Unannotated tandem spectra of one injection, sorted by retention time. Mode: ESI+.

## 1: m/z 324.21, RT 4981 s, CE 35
- trace [0-10%]: 212.10
- dominant [70-100%]: 268.11

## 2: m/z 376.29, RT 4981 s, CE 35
- trace [0-10%]: 149.87, 226.16, 247.30, 267.25, 303.05, 312.97, 334.96, 339.96
- minor [10-30%]: 302.28, 305.21, 327.07
- major [30-70%]: 341.16, 359.20
- dominant [70-100%]: 358.14

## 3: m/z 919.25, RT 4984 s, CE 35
- dominant [70-100%]: 287.13

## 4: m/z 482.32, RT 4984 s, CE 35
- major [30-70%]: 184.04
- dominant [70-100%]: 464.34

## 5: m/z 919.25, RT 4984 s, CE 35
- minor [10-30%]: 288.16
- dominant [70-100%]: 287.00

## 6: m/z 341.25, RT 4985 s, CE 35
- trace [0-10%]: 247.18, 307.26
- dominant [70-100%]: 325.19

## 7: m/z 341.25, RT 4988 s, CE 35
- trace [0-10%]: 247.16, 307.16
- dominant [70-100%]: 325.20

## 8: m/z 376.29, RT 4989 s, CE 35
- minor [10-30%]: 110.84, 226.24, 226.87, 277.64, 294.90, 305.36, 338.80
- major [30-70%]: 327.02, 330.82, 340.33, 357.47
- dominant [70-100%]: 341.21, 358.31, 359.24

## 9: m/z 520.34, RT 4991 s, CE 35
- major [30-70%]: 184.03
- dominant [70-100%]: 502.37

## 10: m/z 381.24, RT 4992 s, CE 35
- trace [0-10%]: 257.24, 265.22, 277.17, 293.07, 308.41, 317.22, 319.25, 321.40, 335.04, 353.28, 364.38, 372.03
- dominant [70-100%]: 363.31

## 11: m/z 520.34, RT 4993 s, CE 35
- trace [0-10%]: 185.04, 283.48, 485.44, 511.85
- major [30-70%]: 183.95
- dominant [70-100%]: 503.35

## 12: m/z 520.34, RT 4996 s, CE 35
- major [30-70%]: 184.05
- dominant [70-100%]: 502.35

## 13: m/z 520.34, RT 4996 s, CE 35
- trace [0-10%]: 185.03
- major [30-70%]: 183.96
- dominant [70-100%]: 503.27

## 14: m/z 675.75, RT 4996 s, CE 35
- minor [10-30%]: 443.14, 614.20, 638.79, 658.29
- major [30-70%]: 339.06, 352.16, 402.90, 469.57, 583.16, 585.95, 629.41
- dominant [70-100%]: 408.18, 539.20, 639.46

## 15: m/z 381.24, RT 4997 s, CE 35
- trace [0-10%]: 257.22, 308.39, 317.51, 321.24, 323.36, 334.98, 340.07, 351.54, 364.33
- dominant [70-100%]: 363.19

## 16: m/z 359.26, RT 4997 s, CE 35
- trace [0-10%]: 120.85, 133.06, 177.22, 190.99, 230.26, 253.30, 285.14, 289.33, 317.20, 323.18
- minor [10-30%]: 251.06, 265.24, 340.67
- dominant [70-100%]: 341.29

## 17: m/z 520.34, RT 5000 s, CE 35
- major [30-70%]: 183.91
- dominant [70-100%]: 502.33

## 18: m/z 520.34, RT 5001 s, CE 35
- trace [0-10%]: 185.08, 186.01, 505.18
- minor [10-30%]: 184.00, 503.21
- dominant [70-100%]: 504.37

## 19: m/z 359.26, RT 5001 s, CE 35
- trace [0-10%]: 135.07, 201.17, 229.17, 247.27, 284.34, 294.99, 314.30, 317.46, 323.15, 340.38, 342.09
- minor [10-30%]: 251.15, 265.26
- dominant [70-100%]: 341.21

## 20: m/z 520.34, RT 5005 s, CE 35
- trace [0-10%]: 185.96, 502.67
- minor [10-30%]: 184.98
- major [30-70%]: 184.05, 503.40
- dominant [70-100%]: 504.35

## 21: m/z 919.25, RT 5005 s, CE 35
- dominant [70-100%]: 287.01

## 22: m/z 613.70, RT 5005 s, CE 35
- minor [10-30%]: 223.16, 307.28, 351.67, 385.54, 454.84, 525.29, 557.33, 572.35
- major [30-70%]: 544.11, 554.09, 577.96, 581.52, 595.14
- dominant [70-100%]: 596.15

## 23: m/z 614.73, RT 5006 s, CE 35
- minor [10-30%]: 247.88, 291.02, 323.15, 409.13, 421.53, 465.89, 482.41, 559.87, 582.92, 591.78
- major [30-70%]: 559.10, 569.27, 597.36
- dominant [70-100%]: 307.11

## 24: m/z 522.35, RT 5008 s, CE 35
- trace [0-10%]: 185.99, 502.35
- minor [10-30%]: 184.99
- major [30-70%]: 183.99
- dominant [70-100%]: 503.36, 504.36

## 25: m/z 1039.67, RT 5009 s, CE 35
- trace [0-10%]: 534.49, 623.17, 980.50
- major [30-70%]: 502.30
- dominant [70-100%]: 520.31

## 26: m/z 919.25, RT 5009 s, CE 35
- dominant [70-100%]: 287.16

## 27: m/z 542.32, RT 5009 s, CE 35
- trace [0-10%]: 524.05
- dominant [70-100%]: 483.35

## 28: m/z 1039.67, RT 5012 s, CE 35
- trace [0-10%]: 534.45, 980.57
- minor [10-30%]: 623.23
- major [30-70%]: 502.34
- dominant [70-100%]: 520.32

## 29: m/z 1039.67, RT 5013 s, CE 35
- trace [0-10%]: 534.30, 623.27, 624.19, 980.51
- minor [10-30%]: 503.46, 521.40
- major [30-70%]: 502.36
- dominant [70-100%]: 520.32

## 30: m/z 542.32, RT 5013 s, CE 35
- dominant [70-100%]: 483.29

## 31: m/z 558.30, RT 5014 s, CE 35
- trace [0-10%]: 454.70, 507.19, 539.39, 540.47
- dominant [70-100%]: 499.19

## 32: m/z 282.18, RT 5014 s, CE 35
- trace [0-10%]: 210.05, 212.13, 238.17
- minor [10-30%]: 182.06, 196.04, 197.07, 211.06, 224.09, 225.05, 252.17, 253.15, 264.13
- major [30-70%]: 198.13
- dominant [70-100%]: 254.17

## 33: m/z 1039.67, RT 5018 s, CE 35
- trace [0-10%]: 534.43
- minor [10-30%]: 623.20
- major [30-70%]: 502.40
- dominant [70-100%]: 520.32

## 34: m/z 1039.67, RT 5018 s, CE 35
- trace [0-10%]: 503.42, 534.35, 623.22
- minor [10-30%]: 521.33
- major [30-70%]: 502.33
- dominant [70-100%]: 520.36

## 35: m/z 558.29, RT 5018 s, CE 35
- trace [0-10%]: 283.15, 284.34, 507.37, 540.24
- dominant [70-100%]: 499.25

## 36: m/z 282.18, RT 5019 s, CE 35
- trace [0-10%]: 184.10, 210.06
- minor [10-30%]: 182.06, 196.07, 197.03, 211.09, 212.14, 224.09, 225.05, 252.09, 253.11, 264.14
- major [30-70%]: 198.01
- dominant [70-100%]: 254.19

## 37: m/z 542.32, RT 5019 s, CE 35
- dominant [70-100%]: 483.34

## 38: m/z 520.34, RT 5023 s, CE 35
- major [30-70%]: 183.97
- dominant [70-100%]: 502.35

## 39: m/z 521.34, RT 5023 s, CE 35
- minor [10-30%]: 184.96
- major [30-70%]: 183.94, 502.86
- dominant [70-100%]: 503.54

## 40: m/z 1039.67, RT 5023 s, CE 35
- trace [0-10%]: 503.49, 534.40, 623.20, 624.33
- major [30-70%]: 502.34, 521.41
- dominant [70-100%]: 520.34

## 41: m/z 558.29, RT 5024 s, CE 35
- trace [0-10%]: 199.02, 200.11, 283.29, 284.28, 310.78, 507.00, 540.38
- dominant [70-100%]: 499.27

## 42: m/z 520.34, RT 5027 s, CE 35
- major [30-70%]: 183.97
- dominant [70-100%]: 502.39

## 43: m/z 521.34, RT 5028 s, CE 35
- trace [0-10%]: 185.06
- minor [10-30%]: 183.98, 502.56
- dominant [70-100%]: 503.42

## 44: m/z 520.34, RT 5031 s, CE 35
- major [30-70%]: 183.93
- dominant [70-100%]: 502.37

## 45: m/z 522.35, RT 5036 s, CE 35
- trace [0-10%]: 186.03
- minor [10-30%]: 183.95, 185.05
- major [30-70%]: 503.28
- dominant [70-100%]: 504.36

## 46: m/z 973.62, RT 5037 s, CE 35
- major [30-70%]: 417.09, 453.22, 469.46, 503.09, 637.48, 786.63, 810.80, 888.43
- dominant [70-100%]: 592.26, 915.92

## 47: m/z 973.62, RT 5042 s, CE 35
- minor [10-30%]: 353.42, 435.36, 541.06, 803.31, 870.81, 955.41
- major [30-70%]: 913.68
- dominant [70-100%]: 484.31, 915.42

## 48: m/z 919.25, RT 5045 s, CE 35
- dominant [70-100%]: 287.05

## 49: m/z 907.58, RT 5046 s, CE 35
- minor [10-30%]: 419.24, 547.08, 551.46, 777.45, 814.91, 847.33, 889.72, 890.43
- major [30-70%]: 313.27, 436.10, 624.29, 686.78, 889.01
- dominant [70-100%]: 453.98

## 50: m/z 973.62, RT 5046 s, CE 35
- minor [10-30%]: 425.26, 715.65, 825.84
- major [30-70%]: 282.73, 336.98, 656.79, 736.98, 856.17, 869.59
- dominant [70-100%]: 877.13

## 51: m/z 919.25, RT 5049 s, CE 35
- dominant [70-100%]: 287.12

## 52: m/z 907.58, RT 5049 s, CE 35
- minor [10-30%]: 288.24, 307.40, 313.64, 323.36, 477.21, 571.56, 621.13, 662.92, 760.22, 819.45, 830.57, 889.24
- major [30-70%]: 436.42
- dominant [70-100%]: 454.32

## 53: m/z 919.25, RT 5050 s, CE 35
- trace [0-10%]: 625.15
- minor [10-30%]: 288.08
- dominant [70-100%]: 287.10

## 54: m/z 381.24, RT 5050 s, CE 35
- trace [0-10%]: 293.34, 308.54, 319.50, 321.20, 323.75, 335.30, 345.24, 353.07, 364.26
- dominant [70-100%]: 363.24

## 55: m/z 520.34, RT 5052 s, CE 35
- major [30-70%]: 183.99
- dominant [70-100%]: 502.37

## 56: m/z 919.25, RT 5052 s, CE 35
- dominant [70-100%]: 287.08

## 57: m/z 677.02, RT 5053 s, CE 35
- major [30-70%]: 326.12, 328.12, 353.41, 423.59, 460.39, 462.30, 615.19, 616.56, 617.55
- dominant [70-100%]: 469.29, 503.31, 630.99, 644.89, 658.12

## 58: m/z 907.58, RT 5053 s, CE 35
- trace [0-10%]: 615.51, 701.42, 827.10
- minor [10-30%]: 288.27, 313.56, 436.10, 490.12, 523.40, 593.09, 691.97, 703.37, 768.99, 796.89
- dominant [70-100%]: 454.15

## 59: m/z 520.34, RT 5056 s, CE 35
- major [30-70%]: 184.00
- dominant [70-100%]: 502.36

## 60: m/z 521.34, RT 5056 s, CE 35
- trace [0-10%]: 185.06
- major [30-70%]: 184.05, 502.51
- dominant [70-100%]: 503.39

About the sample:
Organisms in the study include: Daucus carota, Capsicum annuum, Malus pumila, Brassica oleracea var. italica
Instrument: LTQ-FT (Thermo Fisher Scientific)
Sample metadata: tissue: root; isolate: KDRI2022_SE62_KP004; organism: Daucus carota
Dataset: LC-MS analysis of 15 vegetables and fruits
